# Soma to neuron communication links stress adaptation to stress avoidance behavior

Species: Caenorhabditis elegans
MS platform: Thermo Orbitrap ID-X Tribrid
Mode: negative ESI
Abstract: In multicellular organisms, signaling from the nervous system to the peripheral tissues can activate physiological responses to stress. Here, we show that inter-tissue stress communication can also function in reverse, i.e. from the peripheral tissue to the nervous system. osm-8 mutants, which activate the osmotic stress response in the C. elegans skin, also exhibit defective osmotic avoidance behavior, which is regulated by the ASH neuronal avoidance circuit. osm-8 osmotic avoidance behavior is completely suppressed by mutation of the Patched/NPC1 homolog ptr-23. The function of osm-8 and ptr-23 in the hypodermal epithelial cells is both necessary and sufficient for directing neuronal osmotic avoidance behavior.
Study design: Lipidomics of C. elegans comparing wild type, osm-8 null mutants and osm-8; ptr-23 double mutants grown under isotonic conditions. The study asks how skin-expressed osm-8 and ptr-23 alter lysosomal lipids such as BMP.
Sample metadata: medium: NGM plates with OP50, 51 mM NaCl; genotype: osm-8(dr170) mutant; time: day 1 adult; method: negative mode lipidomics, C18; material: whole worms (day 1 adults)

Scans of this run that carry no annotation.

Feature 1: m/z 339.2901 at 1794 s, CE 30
55.1031 28
339.2915 100

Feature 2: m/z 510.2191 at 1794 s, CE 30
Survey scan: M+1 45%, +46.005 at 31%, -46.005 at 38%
61.9883 100
426.6714 18
456.0241 18
482.7723 21

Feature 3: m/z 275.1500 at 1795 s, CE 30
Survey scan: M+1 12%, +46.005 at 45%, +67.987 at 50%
59.0137 91
67.9425 56
87.0084 77
104.9292 47
143.0719 57
169.8256 58
177.9156 47
240.2189 52
275.1523 100

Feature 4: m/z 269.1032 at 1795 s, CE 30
79.9646 95
183.9615 100

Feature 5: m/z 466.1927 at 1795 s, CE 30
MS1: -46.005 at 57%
61.9884 100
97.8728 24
219.9794 28
285.2378 30

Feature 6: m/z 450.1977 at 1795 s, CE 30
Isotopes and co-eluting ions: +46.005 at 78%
61.9883 100
107.0038 24
119.0924 22
141.0316 22
162.8861 22

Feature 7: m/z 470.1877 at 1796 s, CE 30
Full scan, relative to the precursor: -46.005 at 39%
55.3751 20
59.3490 22
61.9883 100
85.9999 19
138.5889 18

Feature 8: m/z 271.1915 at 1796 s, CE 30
51.0821 47
271.1933 100

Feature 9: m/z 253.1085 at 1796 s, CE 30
51.0529 23
104.9436 23
106.8868 24
209.1553 100

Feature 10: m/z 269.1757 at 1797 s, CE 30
79.6665 55
269.1775 100

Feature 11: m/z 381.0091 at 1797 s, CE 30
61.9883 42
138.0388 19
217.0032 100
253.7975 15

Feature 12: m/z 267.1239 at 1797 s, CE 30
72.9095 100
74.1083 91
195.0596 86

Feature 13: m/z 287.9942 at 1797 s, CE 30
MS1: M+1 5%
50.1147 12
59.0138 100
59.1242 11
79.5323 13
139.5401 10
227.9728 18

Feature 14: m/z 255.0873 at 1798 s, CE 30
83.0357 100

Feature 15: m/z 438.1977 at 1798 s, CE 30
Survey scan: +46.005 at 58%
61.9885 100
72.0156 23
117.9158 23
181.0450 27

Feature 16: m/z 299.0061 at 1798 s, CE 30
59.0138 18
62.9078 7
87.0086 12
217.0030 100

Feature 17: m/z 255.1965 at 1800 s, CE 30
87.0086 16
255.1969 100

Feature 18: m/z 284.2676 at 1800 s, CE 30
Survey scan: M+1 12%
59.0139 10
74.9157 9
117.8421 9
121.0301 8
147.0164 8
284.2683 100
